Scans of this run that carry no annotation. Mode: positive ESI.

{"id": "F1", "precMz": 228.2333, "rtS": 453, "ms2": [[105.031,7],[131.996,39],[165.949,24],[181.970,28],[188.971,8],[211.124,27],[228.233,100]]}

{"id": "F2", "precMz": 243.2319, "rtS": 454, "ms2": [[115.070,25],[209.012,55],[221.974,42],[243.234,100]]}

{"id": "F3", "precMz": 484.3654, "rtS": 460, "ms2": [[87.042,36],[89.059,37],[102.068,46],[133.084,27],[166.090,46],[177.112,35],[210.109,25],[221.135,41],[229.166,26],[237.210,26],[251.721,29],[295.694,26],[327.198,32],[337.246,28],[340.206,35],[362.732,35],[370.733,28],[373.207,32],[475.854,54],[476.357,86],[478.333,100],[478.832,48]]}

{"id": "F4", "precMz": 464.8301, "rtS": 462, "ms2": [[89.058,40],[131.073,27],[133.083,29],[134.090,24],[155.100,24],[177.115,41],[210.118,41],[232.134,24],[243.147,29],[299.298,59],[340.210,100],[340.708,24],[342.188,28],[349.229,26],[351.198,56],[453.830,41],[454.338,42],[454.854,26],[456.316,55],[456.813,25],[457.313,48],[464.829,36]]}

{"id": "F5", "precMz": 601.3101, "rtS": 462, "ms2": [[89.057,16],[93.069,19],[133.086,16],[135.107,23],[179.068,29],[261.188,16],[311.295,18],[313.244,18],[315.093,37],[333.111,17],[399.301,18],[441.340,17],[452.802,17],[471.175,28],[499.245,25],[528.240,17],[588.218,18],[598.457,22],[599.470,25],[599.488,18],[599.500,19],[601.311,100]]}

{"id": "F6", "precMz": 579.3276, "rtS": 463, "ms2": [[92.017,49],[133.083,45],[180.991,53],[181.997,60],[189.004,61],[197.049,61],[199.000,67],[207.009,49],[217.046,64],[234.995,89],[240.060,67],[244.984,45],[262.996,100],[375.118,52],[393.136,82],[431.176,44],[444.310,50],[502.319,47],[519.266,49],[561.401,50],[577.592,48],[579.328,48]]}

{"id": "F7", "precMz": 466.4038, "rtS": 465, "ms2": [[86.103,43],[89.058,88],[113.136,54],[195.979,51],[199.074,52],[205.108,44],[233.128,50],[239.144,57],[265.190,40],[325.270,43],[343.333,59],[364.828,44],[412.288,45],[420.661,45],[421.350,100],[438.813,41],[449.336,48],[449.387,81],[450.344,43],[450.379,55],[451.399,61],[452.392,41]]}

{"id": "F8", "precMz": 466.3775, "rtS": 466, "ms2": [[82.990,17],[125.062,17],[133.086,25],[141.160,15],[183.209,18],[239.149,27],[241.158,18],[272.787,14],[287.179,18],[322.837,14],[323.859,20],[333.863,15],[339.161,15],[341.196,14],[377.331,17],[393.933,19],[420.343,15],[421.314,19],[431.283,15],[448.228,16],[449.387,100],[450.375,18]]}

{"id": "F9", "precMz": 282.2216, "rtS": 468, "ms2": [[116.105,8],[134.097,4],[169.091,7],[181.105,4],[210.129,10],[211.135,8],[227.205,5],[244.846,12],[269.331,4],[280.265,4],[282.221,100]]}

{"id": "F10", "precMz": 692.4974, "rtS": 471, "ms2": [[151.078,33],[165.112,32],[213.831,37],[214.087,48],[216.104,37],[227.874,42],[243.113,40],[249.114,42],[253.193,35],[267.172,35],[291.154,31],[420.318,37],[427.353,37],[454.225,34],[471.347,39],[513.366,32],[672.515,40],[689.458,31],[689.553,54],[690.451,33],[690.486,40],[692.501,100]]}

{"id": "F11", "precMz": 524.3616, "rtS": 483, "ms2": [[89.063,20],[109.104,16],[113.134,18],[119.086,14],[147.115,14],[173.131,17],[195.106,18],[217.125,16],[221.133,18],[245.110,14],[247.153,16],[283.184,15],[313.279,18],[339.283,14],[435.372,17],[479.392,32],[506.118,15],[507.895,14],[521.348,15],[521.382,15],[522.345,24],[524.365,100]]}

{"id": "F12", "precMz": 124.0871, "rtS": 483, "ms2": [[123.089,26],[124.037,40],[124.087,100],[124.117,37]]}

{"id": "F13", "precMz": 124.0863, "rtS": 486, "ms2": [[123.964,19],[124.037,16],[124.087,100]]}

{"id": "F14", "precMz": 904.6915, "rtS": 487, "ms2": [[115.110,16],[115.128,16],[117.087,17],[117.116,17],[140.076,14],[173.156,39],[174.156,15],[225.874,13],[255.158,14],[289.244,16],[326.936,13],[349.308,19],[351.913,21],[432.337,15],[473.305,16],[476.749,19],[551.371,18],[579.423,17],[668.454,13],[843.174,14],[887.693,16],[904.692,100]]}

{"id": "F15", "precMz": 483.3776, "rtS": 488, "ms2": [[129.060,41],[177.109,76],[184.881,58],[209.119,46],[219.140,53],[233.153,56],[240.146,51],[247.171,51],[283.854,54],[289.211,58],[307.221,65],[345.214,78],[392.742,64],[393.373,52],[423.287,59],[440.401,52],[448.725,53],[451.327,49],[476.337,49],[481.259,49],[481.362,53],[483.374,100]]}

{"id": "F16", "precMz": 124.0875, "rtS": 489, "ms2": [[88.652,2],[93.772,23],[124.088,100]]}

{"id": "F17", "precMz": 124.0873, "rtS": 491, "ms2": [[107.072,21],[124.087,100]]}

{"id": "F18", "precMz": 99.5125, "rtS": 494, "ms2": [[99.512,100]]}

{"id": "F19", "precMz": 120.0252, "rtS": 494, "ms2": [[99.513,50],[108.517,100],[109.015,44],[110.161,28],[112.026,71],[118.520,56]]}

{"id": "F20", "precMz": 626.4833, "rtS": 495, "ms2": [[89.059,14],[125.131,23],[133.085,17],[168.079,20],[169.194,15],[195.136,16],[248.984,19],[315.295,15],[317.172,17],[327.202,15],[437.344,18],[493.337,16],[505.742,16],[528.690,16],[555.374,17],[587.109,21],[609.493,16],[617.107,17],[623.540,17],[624.357,20],[624.499,17],[626.479,100]]}

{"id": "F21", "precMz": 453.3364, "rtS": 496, "ms2": [[133.063,22],[137.129,12],[159.119,22],[161.094,23],[179.123,30],[187.150,20],[199.147,28],[206.143,22],[222.914,15],[242.196,22],[269.223,17],[313.219,20],[322.262,25],[341.865,16],[391.349,32],[397.163,15],[410.816,14],[435.334,14],[450.399,17],[451.306,22],[451.348,14],[453.332,100]]}

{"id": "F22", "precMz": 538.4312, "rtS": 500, "ms2": [[128.954,32],[133.081,23],[140.071,27],[156.184,26],[170.090,40],[179.118,28],[185.121,35],[195.145,38],[197.116,48],[205.082,24],[271.260,32],[312.168,26],[326.814,23],[402.311,25],[491.833,30],[493.422,34],[494.410,25],[521.391,52],[522.388,27],[522.417,24],[535.362,26],[538.430,100]]}

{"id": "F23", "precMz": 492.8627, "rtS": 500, "ms2": [[115.115,100],[117.092,57],[121.104,60],[133.084,59],[141.127,51],[173.154,56],[175.152,48],[185.132,65],[190.867,49],[191.158,55],[214.157,55],[222.923,54],[231.198,55],[239.154,62],[272.702,43],[289.252,45],[299.239,49],[301.710,66],[365.285,48],[371.243,43],[379.822,43],[491.335,51]]}

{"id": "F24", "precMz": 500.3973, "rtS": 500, "ms2": [[83.082,62],[95.090,70],[96.087,71],[120.983,64],[129.060,100],[130.108,70],[174.106,75],[197.113,66],[210.119,74],[218.117,62],[227.127,77],[290.297,60],[301.144,71],[329.248,57],[332.307,71],[373.230,91],[414.847,74],[456.232,67],[463.393,82],[483.372,64],[484.376,55],[497.362,67]]}

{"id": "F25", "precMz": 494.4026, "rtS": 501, "ms2": [[89.057,29],[101.094,21],[115.111,20],[119.088,26],[154.035,21],[159.137,24],[173.140,23],[185.135,26],[214.155,23],[243.178,27],[244.843,23],[258.069,21],[267.137,20],[268.207,23],[285.192,24],[359.005,20],[372.251,23],[422.715,21],[449.386,29],[450.384,31],[485.851,20],[494.406,100]]}

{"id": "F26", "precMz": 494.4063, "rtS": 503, "ms2": [[174.158,31],[177.112,44],[184.890,31],[191.139,32],[195.134,30],[226.050,29],[253.091,34],[283.181,29],[284.168,29],[298.850,38],[299.301,34],[327.835,38],[344.804,40],[383.819,35],[423.303,31],[424.297,29],[449.386,57],[450.390,49],[451.352,31],[477.422,33],[485.347,34],[494.408,100]]}

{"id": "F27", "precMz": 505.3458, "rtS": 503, "ms2": [[163.106,10],[179.083,10],[218.936,11],[219.175,11],[229.196,9],[249.238,10],[252.121,11],[313.275,11],[314.282,10],[327.195,11],[327.302,15],[329.233,12],[445.023,10],[461.358,9],[463.354,29],[467.355,9],[469.424,14],[481.373,19],[489.420,10],[503.331,15],[503.371,10],[505.350,100]]}

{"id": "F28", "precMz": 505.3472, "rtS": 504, "ms2": [[88.045,24],[184.888,32],[208.889,13],[221.142,16],[229.138,18],[263.978,15],[276.807,13],[287.229,18],[309.270,17],[314.807,17],[321.866,16],[363.273,14],[387.254,17],[389.255,14],[391.207,16],[463.289,15],[464.428,14],[467.363,12],[481.374,16],[503.299,19],[503.437,18],[505.350,100]]}

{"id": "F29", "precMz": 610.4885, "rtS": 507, "ms2": [[132.824,40],[147.081,36],[285.813,37],[306.215,43],[311.297,100],[312.305,68],[327.839,40],[329.242,81],[333.171,46],[393.310,34],[425.343,43],[427.346,37],[431.081,35],[433.292,41],[441.257,32],[540.451,32],[569.318,35],[607.377,36],[607.417,44],[608.404,43],[608.448,51],[610.493,79]]}

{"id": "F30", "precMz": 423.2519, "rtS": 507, "ms2": [[163.004,24],[172.144,30],[173.009,44],[174.999,26],[176.935,25],[181.052,25],[185.005,27],[189.009,30],[189.028,22],[203.018,26],[205.022,23],[207.117,27],[258.126,23],[310.978,25],[321.217,23],[359.203,34],[377.218,40],[377.325,24],[395.230,100],[400.231,21],[401.246,24],[402.239,25]]}

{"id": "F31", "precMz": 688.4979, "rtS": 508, "ms2": [[126.096,12],[171.100,16],[195.148,13],[227.129,100],[228.131,32],[241.146,11],[245.138,11],[257.296,15],[270.196,12],[376.332,15],[397.219,26],[403.240,12],[415.230,69],[416.231,25],[444.298,13],[466.368,14],[483.370,33],[484.369,30],[526.316,12],[621.431,15],[653.456,44],[671.479,15]]}

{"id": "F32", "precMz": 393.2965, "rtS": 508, "ms2": [[149.026,32],[151.096,31],[153.000,21],[167.029,35],[172.121,31],[184.892,46],[253.196,23],[270.193,13],[285.279,22],[323.212,43],[353.291,35],[354.282,25],[391.160,28],[393.299,100]]}

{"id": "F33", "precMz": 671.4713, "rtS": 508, "ms2": [[93.119,53],[134.092,45],[149.031,42],[173.116,45],[189.053,48],[190.115,43],[205.125,50],[227.201,86],[252.874,48],[323.216,40],[375.272,44],[397.209,55],[397.248,47],[415.234,100],[421.339,42],[424.990,53],[483.374,81],[549.417,42],[603.479,44],[654.497,43],[668.506,56],[669.519,49]]}

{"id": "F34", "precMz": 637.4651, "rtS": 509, "ms2": [[124.079,73],[131.882,57],[166.093,70],[168.043,67],[177.107,69],[183.219,72],[207.094,56],[239.232,55],[257.261,60],[269.227,57],[277.228,58],[307.887,55],[330.251,57],[337.198,56],[421.832,71],[448.435,62],[449.792,59],[610.738,66],[617.443,55],[628.950,100],[634.442,58],[637.459,87]]}

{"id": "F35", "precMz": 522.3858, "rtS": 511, "ms2": [[81.031,45],[101.095,30],[115.111,53],[116.115,30],[131.082,27],[141.165,25],[173.155,100],[174.158,49],[214.155,52],[231.192,28],[232.131,39],[234.189,25],[251.193,26],[272.199,28],[306.156,26],[307.256,27],[427.295,42],[505.328,58],[507.492,27],[507.546,25],[514.371,29],[519.365,26]]}

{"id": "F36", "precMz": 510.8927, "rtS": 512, "ms2": [[81.033,38],[99.095,35],[99.119,40],[115.074,31],[115.110,100],[125.098,37],[134.998,37],[137.132,31],[173.155,89],[174.158,34],[175.137,43],[184.897,38],[185.135,35],[190.900,31],[203.168,62],[227.238,31],[298.744,35],[306.887,31],[381.331,36],[409.129,33],[465.736,31],[508.367,51]]}

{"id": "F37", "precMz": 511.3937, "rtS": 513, "ms2": [[82.072,57],[99.078,58],[104.058,39],[113.130,56],[115.112,76],[117.089,56],[126.100,42],[173.152,100],[175.131,45],[195.137,52],[203.160,36],[241.204,48],[249.179,40],[265.155,42],[269.716,39],[274.195,57],[282.205,36],[282.285,45],[347.279,46],[386.734,38],[403.204,41],[509.408,48]]}

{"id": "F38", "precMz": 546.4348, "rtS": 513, "ms2": [[95.045,19],[95.084,17],[97.103,18],[113.056,17],[179.104,25],[189.113,37],[191.065,18],[221.918,21],[227.131,39],[241.106,22],[245.136,18],[246.142,20],[303.184,21],[309.889,18],[341.302,19],[351.291,23],[367.099,27],[476.363,19],[509.395,19],[511.402,100],[515.342,20],[540.910,19]]}

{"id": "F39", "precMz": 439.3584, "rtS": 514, "ms2": [[90.986,34],[148.127,30],[155.068,37],[156.878,31],[176.118,52],[190.017,33],[217.202,26],[231.024,49],[257.217,26],[258.002,36],[259.232,31],[288.863,35],[291.915,28],[304.094,38],[304.812,28],[345.817,26],[347.794,29],[348.795,31],[367.812,28],[384.338,29],[387.344,44],[439.358,100]]}

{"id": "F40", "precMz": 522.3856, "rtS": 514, "ms2": [[79.053,31],[81.033,28],[115.036,46],[115.111,100],[117.091,37],[162.911,26],[173.153,26],[174.162,40],[184.888,32],[185.135,38],[191.164,32],[191.907,27],[214.151,33],[272.203,47],[272.702,30],[289.228,32],[311.221,28],[347.323,26],[378.889,26],[388.288,28],[424.331,31],[513.371,31]]}

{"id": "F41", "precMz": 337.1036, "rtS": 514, "ms2": [[86.106,94],[140.071,100],[151.191,17],[200.947,88],[227.121,22],[242.859,51],[256.271,63],[289.055,58],[300.816,41],[337.104,96]]}

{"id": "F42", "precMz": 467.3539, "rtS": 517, "ms2": [[123.120,68],[176.113,74],[185.888,53],[196.865,58],[208.154,69],[251.166,55],[273.885,54],[283.184,60],[286.005,38],[287.169,47],[296.857,74],[330.270,55],[338.869,41],[343.193,53],[391.330,62],[430.306,49],[442.749,56],[453.336,50],[464.361,62],[465.361,100],[465.399,92],[465.436,72]]}

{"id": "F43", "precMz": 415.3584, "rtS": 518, "ms2": [[82.946,17],[109.119,20],[129.051,16],[136.074,18],[169.016,16],[173.134,22],[184.122,15],[190.022,22],[199.116,14],[205.156,22],[213.177,18],[245.194,16],[280.894,21],[300.798,18],[329.154,14],[335.157,20],[396.415,29],[397.329,15],[413.176,14],[413.266,100],[413.338,14],[415.354,62]]}

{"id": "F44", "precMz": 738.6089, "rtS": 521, "ms2": [[108.087,42],[145.121,100],[146.124,45],[175.128,84],[217.180,81],[226.935,41],[227.157,52],[328.753,52],[343.245,64],[344.801,42],[466.376,42],[469.287,44],[506.406,42],[575.425,43],[621.435,41],[630.976,59],[683.520,49],[690.973,40],[721.572,77],[735.575,48],[736.533,58],[738.607,79]]}

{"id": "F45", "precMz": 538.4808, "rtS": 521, "ms2": [[89.057,41],[115.111,49],[117.089,100],[159.134,50],[173.153,45],[220.974,38],[224.067,37],[228.922,38],[261.153,43],[262.250,39],[266.249,88],[280.261,50],[284.266,47],[284.812,40],[358.876,35],[410.755,66],[413.264,47],[425.318,34],[521.474,34],[521.883,37],[536.604,43],[538.475,34]]}

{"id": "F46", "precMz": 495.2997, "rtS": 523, "ms2": [[119.084,55],[127.109,100],[158.961,67],[213.018,70],[244.006,63],[249.148,52],[252.084,45],[283.261,49],[310.838,44],[355.255,53],[383.854,45],[390.751,44],[416.797,55],[423.320,52],[433.367,62],[449.378,44],[453.378,58],[461.371,64],[466.822,44],[493.302,59],[493.384,45],[495.301,98]]}

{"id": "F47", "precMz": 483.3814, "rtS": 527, "ms2": [[107.969,33],[183.211,29],[184.886,26],[193.162,28],[202.008,26],[207.131,28],[210.821,24],[228.153,26],[252.270,20],[259.911,27],[272.124,20],[278.908,35],[308.959,22],[312.836,27],[344.782,29],[382.325,21],[393.314,31],[405.338,31],[438.772,23],[441.320,25],[480.408,25],[483.380,100]]}

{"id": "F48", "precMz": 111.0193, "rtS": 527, "ms2": [[92.948,57],[97.011,78],[99.016,100],[107.013,64],[109.017,75]]}

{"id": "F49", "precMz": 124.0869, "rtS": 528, "ms2": [[77.015,20],[124.086,100]]}

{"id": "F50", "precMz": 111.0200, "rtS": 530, "ms2": [[98.008,74],[98.963,100],[99.010,66],[101.010,97],[111.019,68]]}

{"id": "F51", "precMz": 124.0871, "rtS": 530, "ms2": [[123.087,8],[124.035,22],[124.088,100],[124.146,9]]}

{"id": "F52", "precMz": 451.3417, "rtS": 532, "ms2": [[93.071,23],[97.028,31],[111.042,27],[129.069,26],[132.989,22],[135.118,19],[149.096,19],[179.105,48],[189.135,40],[197.228,15],[223.113,32],[254.140,20],[268.262,29],[340.782,22],[380.780,16],[390.822,18],[405.362,20],[435.325,22],[435.368,23],[448.414,17],[449.360,27],[451.342,100]]}

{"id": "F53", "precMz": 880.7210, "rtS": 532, "ms2": [[101.098,10],[118.095,11],[168.099,12],[173.116,11],[184.106,11],[255.240,13],[257.207,12],[392.266,11],[451.099,10],[451.354,100],[451.522,11],[452.360,52],[453.366,13],[469.363,97],[470.376,24],[471.373,11],[808.240,11],[832.495,13],[832.581,10],[839.069,10],[877.087,13],[880.720,25]]}

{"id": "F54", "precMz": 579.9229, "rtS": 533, "ms2": [[115.112,100],[117.093,31],[159.163,19],[173.153,95],[175.135,31],[185.136,30],[214.156,42],[231.198,50],[232.200,22],[233.169,26],[243.176,34],[264.188,21],[278.729,20],[298.744,20],[357.289,19],[397.789,19],[443.331,20],[568.926,29],[571.400,32],[577.430,19],[577.503,20],[579.925,35]]}

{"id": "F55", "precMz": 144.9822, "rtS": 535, "ms2": [[121.966,100],[129.028,58],[131.960,52],[144.979,51]]}

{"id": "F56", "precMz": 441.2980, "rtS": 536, "ms2": [[80.951,6],[81.067,5],[111.079,10],[172.009,10],[200.074,8],[216.918,6],[226.948,7],[231.217,7],[267.101,7],[269.266,10],[273.106,7],[281.234,10],[306.828,5],[313.167,7],[315.156,6],[328.300,8],[371.757,6],[376.799,6],[394.881,8],[425.302,5],[439.334,6],[441.302,100]]}

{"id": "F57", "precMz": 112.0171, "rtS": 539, "ms2": [[74.939,34],[75.556,11],[83.053,36],[90.505,52],[99.517,41],[100.509,100],[108.518,56]]}

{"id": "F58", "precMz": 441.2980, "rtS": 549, "ms2": [[109.100,61],[121.103,68],[139.082,100],[158.969,82],[175.136,49],[182.198,59],[207.171,63],[208.898,56],[227.178,51],[239.146,61],[271.908,48],[295.075,63],[297.131,57],[310.831,39],[315.157,47],[324.804,67],[352.813,18],[369.246,33],[369.315,57],[374.764,47],[385.223,65],[439.386,54]]}

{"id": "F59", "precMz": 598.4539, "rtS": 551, "ms2": [[95.088,58],[115.116,71],[116.113,56],[117.094,87],[175.133,100],[216.926,45],[217.199,50],[226.945,48],[233.179,47],[237.226,56],[243.176,43],[297.179,45],[298.747,56],[329.255,60],[337.107,54],[348.806,62],[514.917,47],[539.421,49],[552.277,58],[585.305,46],[595.521,57],[596.603,48]]}

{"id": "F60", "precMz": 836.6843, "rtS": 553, "ms2": [[101.058,33],[141.126,37],[171.130,33],[175.136,34],[179.144,30],[189.132,37],[219.160,37],[219.216,45],[256.239,30],[281.247,96],[283.259,32],[299.297,38],[366.874,36],[490.305,36],[517.044,34],[593.684,35],[631.022,31],[643.795,31],[808.042,32],[832.318,34],[834.710,100],[836.692,93]]}

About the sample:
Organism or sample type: Homo sapiens
Mass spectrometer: maXis
Time: week 5.5
Material: skin swab, Foot
Method: C18 positive ESI, maXis Q-TOF
Clinical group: healthy
Treatment: common beauty products applied
Dataset: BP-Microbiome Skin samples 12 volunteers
